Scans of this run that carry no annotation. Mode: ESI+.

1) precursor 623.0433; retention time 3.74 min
{"peakList": [[331.9535,7],[351.9611,10],[353.9555,6],[373.9612,5],[391.9734,6],[393.9711,20],[413.9782,14],[415.9748,19],[416.9560,5],[455.9872,17],[457.9871,6],[475.9928,28],[477.9907,39],[478.9901,7],[540.0059,100],[541.0142,10],[558.0175,38]]}

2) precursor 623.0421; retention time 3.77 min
{"peakList": [[289.9449,5],[331.9534,6],[351.9589,8],[393.9724,15],[413.9757,11],[415.9708,12],[455.9875,11],[457.9843,5],[475.9918,13],[477.9899,32],[478.9901,7],[540.0057,100],[541.0101,11],[558.0136,30],[559.0167,5]]}

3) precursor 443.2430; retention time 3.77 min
{"peakList": [[126.0912,18],[144.0754,24],[195.1115,20],[233.0683,16],[305.0764,12],[316.0827,12],[317.1650,17],[331.1200,11],[345.1034,14],[355.3024,13],[378.0113,13],[394.2081,12],[418.7141,21],[440.2269,96],[440.7298,100],[441.1353,13],[441.2308,56]]}

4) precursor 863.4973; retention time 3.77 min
{"peakList": [[241.1324,100]]}

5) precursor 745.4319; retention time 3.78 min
{"peakList": [[90.9768,100],[129.0511,97],[347.1476,76]]}

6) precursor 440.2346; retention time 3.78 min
{"peakList": [[133.0848,100],[180.1048,81],[181.0204,73],[209.0891,53],[313.9958,54],[393.2135,62],[423.1753,63]]}

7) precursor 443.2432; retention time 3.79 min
{"peakList": [[180.1022,32],[256.9071,31],[287.0782,35],[293.2111,37],[440.2289,100],[440.7312,75]]}

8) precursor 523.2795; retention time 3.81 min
{"peakList": [[129.0989,5],[323.0941,5],[340.1822,5],[343.1433,5],[379.1266,6],[513.7451,5],[520.2609,17],[520.7563,6],[521.2695,18],[521.7763,13],[523.2734,100]]}

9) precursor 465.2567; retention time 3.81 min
{"peakList": [[89.0596,18],[133.0861,14],[134.0898,12],[160.1001,10],[180.1508,9],[286.1319,9],[305.1548,9],[340.9391,9],[414.1806,10],[417.1161,12],[437.2386,13],[440.2301,9],[449.2272,13],[462.1882,18],[462.2384,100],[462.7432,79],[463.2386,37]]}

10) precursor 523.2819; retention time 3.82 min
{"peakList": [[133.0927,48],[263.1340,47],[305.1915,46],[359.0993,42],[425.0793,48],[454.5136,46],[467.2226,42],[469.1905,44],[475.1312,42],[502.2766,50],[520.2649,100],[520.7603,83],[521.2701,53],[521.3046,54],[521.7670,63]]}

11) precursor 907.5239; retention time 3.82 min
{"peakList": [[574.5458,5],[777.8478,7],[790.8510,5],[907.5106,100]]}

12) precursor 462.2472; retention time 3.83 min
{"peakList": [[110.0736,13],[116.0701,15],[126.0909,17],[193.1261,13],[251.0917,13],[315.1689,17],[318.1285,13],[335.1771,12],[349.1854,16],[391.9738,12],[392.1922,14],[399.2255,12],[404.2583,16],[411.9148,20],[435.6892,13],[436.2335,12],[460.3165,12],[462.2408,100]]}

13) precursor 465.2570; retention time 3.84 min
{"peakList": [[89.0584,65],[181.0995,34],[199.1132,32],[298.1072,38],[383.4713,34],[389.0923,33],[402.8413,31],[462.1839,32],[462.2372,100],[463.2006,43]]}

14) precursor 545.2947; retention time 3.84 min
{"peakList": [[147.1118,22],[157.0967,28],[180.1001,46],[217.1062,24],[234.1175,35],[295.1951,25],[434.2313,25],[496.2033,25],[538.1580,30],[542.2917,43],[542.7911,38],[543.2805,100],[543.7692,22]]}

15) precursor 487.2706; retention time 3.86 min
{"peakList": [[97.0263,10],[102.0548,8],[180.1034,9],[281.1379,9],[305.1584,10],[318.1067,9],[350.7352,9],[378.8885,11],[392.4839,8],[393.2039,10],[404.0488,8],[428.1696,9],[454.5499,8],[481.2601,8],[484.2526,100],[484.7529,56],[485.2578,29]]}

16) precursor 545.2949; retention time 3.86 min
{"peakList": [[89.0593,34],[241.1221,28],[283.1773,38],[305.1870,41],[381.1815,26],[419.1434,26],[436.1586,27],[499.1824,33],[529.3069,63],[530.3215,26],[542.2806,100],[542.7773,29],[543.2772,87]]}

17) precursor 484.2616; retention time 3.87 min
{"peakList": [[177.1096,27],[235.1236,21],[473.7842,21],[484.2547,100]]}

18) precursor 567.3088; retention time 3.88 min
{"peakList": [[89.0587,20],[180.1006,24],[217.1089,15],[335.1892,12],[419.1378,12],[459.2280,17],[560.1565,13],[564.2892,100],[564.7869,29],[565.3026,68],[565.7975,48]]}

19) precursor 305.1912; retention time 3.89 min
{"peakList": [[93.0705,10],[107.0745,7],[120.0822,21],[121.0883,9],[132.0787,6],[138.0911,12],[180.1019,100],[181.1048,10]]}

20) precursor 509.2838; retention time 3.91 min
{"peakList": [[89.0627,22],[133.0817,21],[134.0965,19],[180.0996,32],[290.1581,15],[314.1055,14],[316.9974,15],[349.1489,14],[350.1849,19],[379.1836,15],[387.0824,18],[447.7304,18],[506.2737,79],[506.7702,100],[507.2896,23],[507.7712,22]]}

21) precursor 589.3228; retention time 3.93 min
{"peakList": [[345.1548,20],[382.1265,12],[418.0860,12],[464.1529,23],[492.1669,12],[558.0569,12],[574.2756,13],[578.3372,12],[586.3037,100],[586.8031,36],[587.3024,25],[587.8155,15]]}

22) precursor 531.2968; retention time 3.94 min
{"peakList": [[128.0723,25],[149.0614,24],[180.1021,53],[222.1097,26],[363.1704,24],[405.2116,25],[409.2188,24],[511.2073,30],[528.2743,100],[528.7890,73],[529.3228,29]]}

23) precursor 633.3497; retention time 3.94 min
{"peakList": [[180.1034,68],[301.0990,61],[329.1645,52],[477.5500,52],[492.1740,54],[492.5168,69],[589.2969,68],[630.3411,100],[630.8340,73],[631.8461,65]]}

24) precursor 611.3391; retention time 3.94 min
{"peakList": [[89.0589,18],[133.0865,32],[155.0704,21],[177.1132,18],[195.1258,17],[210.1161,16],[303.0858,100],[304.0966,17],[305.1957,15],[306.1117,29],[465.1289,17],[473.1492,16],[509.9737,15],[514.5710,15],[566.7479,15],[608.3162,58],[608.8079,47],[609.3168,50],[609.8265,38]]}

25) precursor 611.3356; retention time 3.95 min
{"peakList": [[133.0870,57],[305.1930,18],[306.1185,17],[397.4647,18],[437.2324,20],[516.9465,23],[536.6848,20],[591.3009,21],[608.3124,100],[608.8193,93],[609.3278,71],[609.8301,19]]}

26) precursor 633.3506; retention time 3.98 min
{"peakList": [[89.0589,30],[133.0839,34],[163.0754,13],[177.1080,13],[180.1006,15],[243.1302,13],[303.1660,13],[339.1238,15],[385.0274,16],[628.2278,13],[630.3265,100],[630.8335,41],[631.3366,66],[631.8386,28]]}

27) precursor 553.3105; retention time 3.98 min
{"peakList": [[180.1008,74],[398.9801,48],[415.2234,42],[425.8554,42],[438.2375,46],[511.1770,44],[532.2256,43],[536.1309,55],[550.2939,54],[550.7959,100],[551.2435,41],[551.2885,77]]}

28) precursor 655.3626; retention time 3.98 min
{"peakList": [[133.0879,47],[175.0992,52],[177.1089,39],[199.0983,40],[303.1333,39],[303.1727,37],[422.8721,38],[474.1500,39],[487.2479,37],[652.3340,63],[653.2335,39],[653.3234,100]]}

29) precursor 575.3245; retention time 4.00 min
{"peakList": [[133.0867,29],[261.1967,29],[283.1364,46],[465.4016,26],[482.0820,27],[486.2681,28],[487.4897,26],[572.2044,27],[572.3026,100],[572.8030,55],[573.2549,29]]}

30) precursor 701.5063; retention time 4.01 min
{"peakList": [[133.0854,15],[161.0551,15],[180.1009,12],[227.0790,14],[644.0161,51],[699.3183,16],[699.3799,100],[699.8781,51]]}

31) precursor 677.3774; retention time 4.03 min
{"peakList": [[133.0851,47],[175.0960,26],[177.1108,29],[261.1361,30],[508.7733,26],[578.8275,27],[674.2434,41],[674.3494,93],[674.8618,79],[675.2419,55],[675.3495,100],[675.8615,46]]}

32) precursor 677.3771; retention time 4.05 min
{"peakList": [[133.0844,46],[177.1098,36],[180.1033,68],[263.1451,30],[331.1664,42],[551.2455,48],[621.1049,32],[674.3505,100],[674.8601,52],[675.3718,75]]}

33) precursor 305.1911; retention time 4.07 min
{"peakList": [[67.0546,12],[69.0733,4],[84.0829,6],[93.0701,9],[95.0857,26],[105.0712,8],[107.0733,4],[108.0804,49],[110.0595,4],[110.0957,11],[120.0801,47],[121.0873,27],[122.0938,11],[124.0759,25],[134.0952,7],[138.0915,23],[139.0966,6],[158.0986,4],[162.0919,20],[166.0855,9],[172.1153,4],[180.1018,100],[181.1063,12],[217.1702,4],[218.1178,5],[218.1777,4],[231.1257,6],[245.1631,11]]}

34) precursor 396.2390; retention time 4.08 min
{"peakList": [[126.0894,10],[180.1022,100],[181.1022,14],[182.1089,5],[254.1174,5],[275.1421,5],[394.2676,4]]}

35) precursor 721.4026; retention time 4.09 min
{"peakList": [[133.0831,29],[181.0884,54],[219.1234,41],[226.9553,44],[279.1616,31],[305.1860,29],[718.3830,100],[718.8738,39],[719.3935,30]]}

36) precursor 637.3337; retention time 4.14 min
{"peakList": [[343.1648,45],[344.1743,100],[345.1757,26],[468.2481,5],[469.2560,28],[470.2577,12],[510.2184,5],[511.2315,4],[512.2396,18],[513.2424,5],[635.3078,10]]}

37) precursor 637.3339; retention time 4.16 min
{"peakList": [[343.1652,36],[344.1734,100],[345.1757,22],[468.2491,3],[469.2563,24],[470.2617,7],[512.2409,13],[513.2404,3]]}

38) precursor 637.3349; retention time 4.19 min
{"peakList": [[180.1038,13],[281.1723,3],[331.1495,5],[339.1316,3],[343.1645,39],[344.1739,100],[345.1785,23],[346.1814,3],[468.2573,6],[469.2556,15],[470.2552,5],[473.5699,3],[495.4160,4],[510.2190,4],[512.2405,18],[513.2412,4],[602.0175,4],[635.3102,4]]}

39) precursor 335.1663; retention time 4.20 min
{"peakList": [[122.0596,8],[124.0754,8],[138.0928,14],[153.0547,7],[164.0702,8],[173.0691,7],[187.0911,7],[197.0939,7],[201.1079,7],[213.1153,8],[214.1204,17],[215.1132,15],[227.0806,15],[228.0867,22],[229.0955,12],[229.1331,60],[230.1320,16],[238.8708,8],[242.1031,11],[243.1126,24],[244.1098,8],[255.1104,7],[257.1283,100],[258.1339,32],[259.1416,8],[269.2672,6],[285.1212,18],[286.1306,8]]}

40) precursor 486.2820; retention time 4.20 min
{"peakList": [[110.0725,6],[152.0675,5],[156.0763,6],[180.1038,16],[182.0777,7],[196.1051,15],[304.1185,6],[328.1575,5],[343.0930,5],[343.1844,10],[345.1443,13],[347.1533,5],[359.1639,6],[361.1871,100],[362.1930,32],[435.1430,5],[486.2757,14]]}

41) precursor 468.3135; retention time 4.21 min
{"peakList": [[83.0849,7],[110.0704,15],[126.0917,8],[152.0707,7],[156.0754,24],[157.0821,9],[166.0864,39],[178.0864,12],[180.1013,7],[186.0731,5],[225.1294,4],[237.0921,4],[272.1551,4],[273.1219,4],[285.1609,11],[290.1645,4],[304.1769,5],[344.1686,20],[345.1808,100],[346.1833,30],[347.1904,7],[443.1671,5],[468.3124,5]]}

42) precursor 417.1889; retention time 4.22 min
{"peakList": [[84.0816,6],[107.0492,100],[108.0531,11],[109.0828,3],[118.0659,5],[121.0619,5],[126.0920,4],[130.0657,47],[131.0660,7],[132.0767,3],[144.0784,5],[146.0606,18],[153.0714,3],[159.0940,5],[188.0702,96],[188.9177,4],[189.0743,6],[200.0763,7],[206.0975,5],[234.0898,27],[235.0925,10],[241.0476,4],[248.1069,7],[249.1057,3],[274.1281,5],[294.1114,41],[295.1182,11],[359.0836,4]]}

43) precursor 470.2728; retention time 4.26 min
{"peakList": [[83.0858,6],[126.0910,8],[166.0864,10],[180.1010,6],[272.1508,4],[285.1596,6],[303.1708,4],[344.1721,11],[345.1804,100],[346.1835,24],[347.1858,4],[429.0838,3],[447.0947,4]]}

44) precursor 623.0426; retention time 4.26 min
{"peakList": [[125.9892,6],[289.9441,7],[331.9545,10],[351.9641,7],[373.9550,6],[393.9677,15],[395.9676,6],[413.9780,12],[415.9733,12],[455.9831,18],[457.9834,9],[475.9963,17],[477.9916,42],[478.9826,7],[540.0052,100],[541.0104,18],[558.0167,38]]}

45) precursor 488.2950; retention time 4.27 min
{"peakList": [[110.0703,4],[178.0983,17],[179.1015,4],[184.1102,8],[196.1083,100],[197.1099,11],[447.0973,7],[488.2889,20]]}

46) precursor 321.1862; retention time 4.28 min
{"peakList": [[83.0856,16],[84.0895,4],[94.0614,3],[108.0812,100],[109.0830,6],[122.0970,5],[126.0920,21],[132.0800,5],[134.0950,4],[136.0759,77],[137.0783,6],[150.0909,64],[168.1019,27],[178.0850,15],[196.0970,10],[275.1756,4]]}

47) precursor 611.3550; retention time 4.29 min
{"peakList": [[166.0891,4],[168.1060,6],[180.1023,15],[195.0941,5],[196.0952,5],[286.1462,7],[329.1552,7],[331.1615,4],[343.1685,10],[344.1721,23],[345.1807,17],[392.4518,5],[411.2150,5],[468.2492,100],[469.2497,32],[470.2562,7],[471.2464,8],[486.2438,7],[593.3325,51],[594.3315,18],[609.3286,7]]}

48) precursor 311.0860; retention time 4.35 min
{"peakList": [[65.0392,6],[80.0493,6],[92.0497,42],[93.0545,4],[108.0443,73],[109.0478,6],[110.0596,4],[125.0571,3],[141.0530,10],[154.0607,14],[155.0678,4],[156.0116,23],[156.0766,100],[157.0800,7],[173.0585,11],[218.0237,4],[230.0805,4],[245.1020,3]]}

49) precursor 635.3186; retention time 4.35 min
{"peakList": [[343.1282,18],[344.1281,4],[510.2231,100],[511.2283,30],[512.2313,9]]}

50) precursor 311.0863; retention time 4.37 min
{"peakList": [[65.0394,6],[80.0505,6],[92.0495,39],[108.0446,63],[109.0457,4],[110.0579,4],[127.0499,8],[141.0531,10],[154.0603,18],[155.0665,5],[156.0116,25],[156.0762,100],[157.0110,3],[157.0787,7],[173.0592,15],[218.0243,6],[245.1042,6]]}

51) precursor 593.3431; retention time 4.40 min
{"peakList": [[343.1654,54],[344.1725,100],[345.1765,19],[346.1806,3],[468.2491,20],[469.2552,19],[470.2609,6],[591.3176,4]]}

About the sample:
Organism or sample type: Homo sapiens
Acquired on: maXis
Preparation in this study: Fecal extracts analysed by C18 reversed-phase UHPLC coupled to a high-resolution Q-Exactive mass spectrometer.
Study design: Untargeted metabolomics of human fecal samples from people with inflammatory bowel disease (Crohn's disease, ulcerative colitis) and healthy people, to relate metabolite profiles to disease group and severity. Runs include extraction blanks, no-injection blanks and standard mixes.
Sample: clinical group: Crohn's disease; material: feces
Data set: IBD Severity Part 2 Human Samples
MassIVE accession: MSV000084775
